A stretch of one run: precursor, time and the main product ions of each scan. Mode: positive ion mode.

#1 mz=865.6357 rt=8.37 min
m/e | height
865.638 | 100
735.538 | 18
605.437 | 9
736.537 | 8
737.544 | 5
606.446 | 3
863.665 | 3

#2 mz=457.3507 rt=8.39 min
m/e | height
457.350 | 100
181.085 | 5
193.081 | 5

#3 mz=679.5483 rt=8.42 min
m/e | height
679.547 | 100
549.448 | 47
550.452 | 17
677.479 | 13
677.531 | 7
551.452 | 3

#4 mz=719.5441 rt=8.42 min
m/e | height
719.544 | 100
589.443 | 11
251.125 | 9
717.624 | 7
401.264 | 7
513.389 | 6
322.213 | 5
181.086 | 4
333.203 | 4
195.100 | 4
591.452 | 4
716.616 | 4
419.305 | 4
633.497 | 4

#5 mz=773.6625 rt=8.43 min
m/e | height
773.661 | 100
463.379 | 6
771.648 | 1

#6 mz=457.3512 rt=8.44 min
m/e | height
457.348 | 100
209.080 | 5
455.327 | 5

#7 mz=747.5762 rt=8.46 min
m/e | height
747.575 | 100
745.633 | 86
477.392 | 6
617.475 | 4
493.355 | 4
479.336 | 4

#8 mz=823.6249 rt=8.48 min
m/e | height
823.627 | 100
693.531 | 20
821.614 | 12
694.529 | 7
695.542 | 3
820.604 | 2
691.518 | 2
692.527 | 1
821.546 | 1
433.326 | 1

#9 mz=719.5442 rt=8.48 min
m/e | height
719.546 | 100
716.590 | 50
251.127 | 20
717.594 | 13
605.472 | 10
586.489 | 9
434.337 | 7
436.345 | 5
433.331 | 5
465.358 | 4
585.485 | 4
606.480 | 4
252.129 | 4
435.341 | 3
715.584 | 3
447.350 | 2

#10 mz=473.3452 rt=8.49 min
m/e | height
473.345 | 100
471.323 | 9

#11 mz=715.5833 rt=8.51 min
m/e | height
715.584 | 100
585.486 | 23
435.344 | 18
433.330 | 14
586.488 | 9
436.351 | 5
303.232 | 4
434.334 | 3
251.129 | 3
363.251 | 3
605.474 | 3
305.245 | 3
587.496 | 1
521.382 | 1
153.087 | 1
307.188 | 1
451.341 | 1

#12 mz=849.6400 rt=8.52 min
m/e | height
849.641 | 100
719.544 | 17
720.551 | 9
721.554 | 2
385.220 | 1
847.632 | 1
846.683 | 1
847.687 | 1
255.117 | 1
845.662 | 1

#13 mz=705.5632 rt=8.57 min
m/e | height
705.564 | 100
703.587 | 5
489.392 | 5
395.275 | 4
381.259 | 4
419.308 | 4
517.418 | 3
433.326 | 3
451.347 | 3
475.375 | 3
531.436 | 3
503.403 | 3
465.357 | 2
504.413 | 2
181.081 | 2
702.595 | 2
507.401 | 2
490.393 | 2

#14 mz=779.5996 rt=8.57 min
m/e | height
779.601 | 100
649.498 | 27
776.607 | 11
650.509 | 9
777.604 | 9
776.668 | 6
775.667 | 4
775.587 | 2
776.510 | 2
651.509 | 2
357.269 | 2
732.555 | 2
419.250 | 2
731.555 | 2
365.200 | 1

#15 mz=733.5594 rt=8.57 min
m/e | height
733.559 | 100
731.580 | 23
603.464 | 13
391.282 | 5
489.400 | 4
607.489 | 4
730.488 | 4
405.307 | 4
490.390 | 3
433.331 | 3
522.380 | 3
309.204 | 3
535.393 | 3
351.248 | 3
461.368 | 3
429.297 | 3

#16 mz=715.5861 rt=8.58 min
m/e | height
363.249 | 100
715.585 | 62
435.350 | 23
549.416 | 23
197.078 | 12
451.342 | 11
364.255 | 11
379.277 | 10
535.383 | 9
517.419 | 9
713.653 | 9
181.075 | 8
713.603 | 8
585.487 | 7

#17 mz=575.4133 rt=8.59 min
m/e | height
575.412 | 100
573.486 | 4
573.389 | 3
573.438 | 3
393.210 | 2
237.146 | 2

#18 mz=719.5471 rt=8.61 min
m/e | height
719.546 | 100
363.254 | 33
364.256 | 7
589.444 | 5
451.338 | 5
549.413 | 3
379.282 | 3
590.440 | 3
717.578 | 3
563.440 | 3
716.602 | 2
465.361 | 2
535.391 | 2
564.431 | 2
521.374 | 2
591.447 | 2
437.356 | 2
365.272 | 2

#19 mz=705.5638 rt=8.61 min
m/e | height
705.563 | 100
703.581 | 7
489.392 | 6
419.314 | 4
381.263 | 4
433.331 | 4
517.427 | 4
702.568 | 3
475.381 | 3
395.273 | 3
503.412 | 3
507.402 | 3
349.235 | 2
221.114 | 2
451.337 | 2
437.324 | 2
545.450 | 2
663.524 | 2

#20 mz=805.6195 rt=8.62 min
m/e | height
805.616 | 100
675.515 | 26
676.525 | 12
803.639 | 5
677.521 | 3
679.521 | 2
227.202 | 2
181.079 | 2

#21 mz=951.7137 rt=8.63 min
m/e | height
951.723 | 100
821.611 | 10
407.313 | 7
822.629 | 5
567.393 | 5
633.510 | 4
949.707 | 4
437.302 | 3
823.645 | 3
907.639 | 3
692.549 | 3
662.552 | 3
822.571 | 3

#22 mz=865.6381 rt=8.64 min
m/e | height
865.643 | 100
735.539 | 25
736.539 | 10
863.693 | 8
509.357 | 3
796.614 | 3

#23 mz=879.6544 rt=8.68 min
m/e | height
879.652 | 100
749.553 | 22
750.559 | 11
619.452 | 8
877.679 | 5
751.561 | 3
749.487 | 2
876.652 | 1
620.452 | 1

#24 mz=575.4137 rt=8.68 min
m/e | height
575.414 | 100
573.483 | 15
573.400 | 3
461.372 | 2

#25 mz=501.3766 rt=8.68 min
m/e | height
501.378 | 100
499.338 | 5
295.152 | 4

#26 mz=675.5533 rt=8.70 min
m/e | height
675.554 | 100
633.506 | 3
634.513 | 2

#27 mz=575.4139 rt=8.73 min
m/e | height
575.412 | 100
573.485 | 4
573.397 | 3

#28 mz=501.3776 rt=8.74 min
m/e | height
501.376 | 100

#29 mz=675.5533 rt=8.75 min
m/e | height
675.554 | 100
633.507 | 4
634.512 | 2

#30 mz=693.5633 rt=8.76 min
m/e | height
693.565 | 100
563.464 | 49
690.570 | 23
691.549 | 18
564.466 | 17
407.317 | 11
324.325 | 8
408.318 | 8
565.469 | 4
308.295 | 4
691.468 | 3
689.561 | 2
409.296 | 2

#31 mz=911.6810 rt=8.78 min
m/e | height
911.680 | 100
909.696 | 9
908.690 | 5
907.680 | 2
313.161 | 2

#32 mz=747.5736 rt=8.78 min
m/e | height
747.574 | 100
709.378 | 59
745.628 | 33
710.386 | 20
391.284 | 17
617.477 | 15
711.377 | 10
447.344 | 7
392.292 | 6
563.432 | 4
433.326 | 4
419.317 | 4
704.431 | 4
479.331 | 3
393.296 | 3
549.410 | 3
434.336 | 3
493.354 | 3

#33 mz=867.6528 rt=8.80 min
m/e | height
867.653 | 100
864.663 | 10
865.672 | 9
863.655 | 5
734.560 | 2
733.556 | 2
511.359 | 1

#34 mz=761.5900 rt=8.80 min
m/e | height
761.592 | 100
631.489 | 10
563.429 | 8
759.595 | 7
577.443 | 6
493.350 | 5
377.264 | 5
632.489 | 4
591.458 | 4
507.370 | 4
407.314 | 3
605.481 | 3
401.272 | 3
549.412 | 3
461.359 | 3
363.252 | 2
419.312 | 2
365.269 | 2

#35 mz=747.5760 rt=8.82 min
m/e | height
747.575 | 100
709.379 | 39
745.638 | 17
710.389 | 17
447.344 | 8
711.373 | 8
617.472 | 7
618.479 | 7
419.316 | 5
461.355 | 5
521.387 | 5
535.394 | 4
391.284 | 4
433.327 | 4
392.285 | 4
745.374 | 4
393.300 | 3
405.304 | 3

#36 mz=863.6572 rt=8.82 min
m/e | height
863.659 | 100
733.557 | 18
734.565 | 10
157.123 | 8
495.438 | 4
735.565 | 3
158.124 | 2
861.639 | 2
496.446 | 2
399.238 | 1
511.362 | 1

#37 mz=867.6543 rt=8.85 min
m/e | height
867.654 | 100
865.673 | 9
864.668 | 4
863.654 | 2
733.558 | 1
399.235 | 1
734.558 | 1

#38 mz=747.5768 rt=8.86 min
m/e | height
747.576 | 100
745.633 | 19
617.479 | 10
475.375 | 10
618.479 | 6
391.284 | 5
323.211 | 3
295.192 | 3
447.336 | 3
619.476 | 3
709.388 | 3

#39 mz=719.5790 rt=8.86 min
m/e | height
719.579 | 100
717.598 | 11
308.295 | 6
447.349 | 5
433.326 | 5
531.441 | 4
503.409 | 4
546.459 | 4
532.446 | 3
545.449 | 3
465.357 | 3
489.387 | 3
434.328 | 3
517.414 | 3
607.386 | 3
395.278 | 3
409.287 | 2

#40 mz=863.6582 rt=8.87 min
m/e | height
863.658 | 100
733.565 | 12
399.239 | 11
860.684 | 10
495.434 | 9
861.702 | 9
861.647 | 8
525.336 | 8
157.125 | 8

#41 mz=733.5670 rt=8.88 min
m/e | height
733.562 | 100
377.265 | 34
731.620 | 14
465.355 | 8
378.269 | 6
479.373 | 6
549.419 | 6
379.283 | 6
563.458 | 5
521.426 | 3

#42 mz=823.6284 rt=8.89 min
m/e | height
823.628 | 100

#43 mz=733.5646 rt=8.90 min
m/e | height
733.563 | 100
377.268 | 24
731.625 | 8
378.270 | 7
549.414 | 4
731.512 | 4
461.363 | 4
535.402 | 3
379.273 | 3
479.375 | 3
465.351 | 3
466.364 | 3
350.338 | 2

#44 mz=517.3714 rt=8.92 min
m/e | height
517.370 | 100
515.358 | 8

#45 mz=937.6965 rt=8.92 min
m/e | height
937.697 | 100
807.600 | 12
935.716 | 11
808.605 | 4
677.492 | 4
647.514 | 4

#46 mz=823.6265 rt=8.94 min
m/e | height
823.627 | 100
821.646 | 3
820.641 | 1
693.542 | 1

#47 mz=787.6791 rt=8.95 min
m/e | height
787.678 | 100
437.449 | 17
420.421 | 9
785.781 | 7
463.370 | 3
438.450 | 3
421.424 | 2
347.294 | 1

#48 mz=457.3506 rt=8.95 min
m/e | height
457.352 | 100
253.139 | 3

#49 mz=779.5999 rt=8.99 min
m/e | height
779.600 | 100
776.609 | 2
777.623 | 1

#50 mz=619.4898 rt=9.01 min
m/e | height
540.003 | 100
617.416 | 48
558.011 | 46
617.328 | 34
415.970 | 28
393.968 | 27
477.999 | 26
413.967 | 24
475.993 | 24
455.988 | 23
616.500 | 21
352.350 | 20

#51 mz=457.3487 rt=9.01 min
m/e | height
457.350 | 100
255.119 | 4
455.223 | 4

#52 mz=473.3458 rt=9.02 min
m/e | height
473.345 | 100
471.329 | 7
209.076 | 4

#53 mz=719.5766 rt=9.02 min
m/e | height
717.600 | 100
435.344 | 30
587.498 | 25
588.502 | 9
436.346 | 8

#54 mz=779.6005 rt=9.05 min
m/e | height
779.605 | 100
777.618 | 51
776.616 | 14
776.676 | 3

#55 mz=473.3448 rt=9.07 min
m/e | height
473.344 | 100
471.292 | 5

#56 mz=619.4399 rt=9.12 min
m/e | height
619.438 | 100
540.002 | 9
558.015 | 7
617.420 | 6
393.973 | 5
331.953 | 4

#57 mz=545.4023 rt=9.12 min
m/e | height
545.402 | 100
543.437 | 3

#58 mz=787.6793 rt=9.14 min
m/e | height
787.680 | 100
437.448 | 25
420.422 | 16
785.790 | 11
421.423 | 9
438.453 | 8
463.381 | 4
477.401 | 4
429.299 | 2
464.380 | 1
785.468 | 1
439.452 | 1
427.220 | 1
785.667 | 1
433.331 | 1
209.079 | 1

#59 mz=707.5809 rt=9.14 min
m/e | height
707.581 | 100
577.484 | 39
578.482 | 19
705.567 | 12
324.335 | 2
704.611 | 2
325.332 | 2
255.120 | 2
705.465 | 2

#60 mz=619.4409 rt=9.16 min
m/e | height
619.439 | 100
540.005 | 10
477.990 | 4
265.255 | 4
558.016 | 3
393.975 | 3
455.986 | 3

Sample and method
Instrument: maXis
Preparation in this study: Chemically synthesized acyl ester mixtures; LC-MS/MS on Bruker maXis HD Q-ToF, Kinetex polar C18 column, water/acetonitrile with 0.1% formic acid gradient, positive mode.
Sample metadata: run type: standard; material: synthetic acyl ester mixture with fatty acid C7:0; method: LC-MS/MS, maXis Q-ToF, positive mode
Data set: Synthetic mixtures of acyl esters
Repository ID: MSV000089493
